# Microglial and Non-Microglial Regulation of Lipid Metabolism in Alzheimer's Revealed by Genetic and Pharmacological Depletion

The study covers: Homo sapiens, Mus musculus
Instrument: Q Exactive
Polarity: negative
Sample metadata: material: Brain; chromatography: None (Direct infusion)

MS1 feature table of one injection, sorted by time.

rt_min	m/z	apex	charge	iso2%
0.03	794.597	5.7e4	-	-
0.05	790.415	5.5e4	-	-
0.09	809.588	5.7e4	-	-
0.13	590.488	5.7e4	-	-
0.17	838.536	5.5e4	-	-
0.18	565.366	4.7e4	-	-
0.19	686.582	5.4e4	-	-
0.20	805.471	5.5e4	-	-
0.22	772.656	5.1e4	-	-
0.23	768.582	5.2e4	-	-
0.24	830.624	5.1e4	-	-
0.26	800.561	5.4e4	-	-
0.26	715.616	4.9e4	-	-
0.29	718.532	5.5e4	-	-
0.29	576.969	4.4e4	-	-
0.30	872.634	5.3e4	-	-
0.34	903.602	5.4e4	-	-
0.34	531.415	4.9e4	-	-
0.35	631.485	5.2e4	-	-
0.35	807.569	4.7e4	-	-
0.36	680.507	5.4e4	-	-
0.36	879.520	5.1e4	-	-
0.37	800.561	5.5e4	-	-
0.37	841.701	4.5e4	-	-
0.40	876.932	5.5e4	-	-
0.41	715.564	5.2e4	-	-
0.41	903.520	5.2e4	-	-
0.41	757.663	5.1e4	-	-
0.41	904.513	4.6e4	-	-
0.41	590.488	4.3e4	-	-
0.42	766.584	5.7e4	-	-
0.42	571.348	5.3e4	-	-
0.42	877.622	4.9e4	-	-
0.42	830.624	4.7e4	-	-
0.42	851.608	4.2e4	-	-
0.44	861.545	4.5e4	-	-
0.44	848.562	4.0e4	-	-
0.44	698.619	3.8e4	-	-
0.44	568.265	5.6e4	-	-
0.44	843.627	4.9e4	-	-
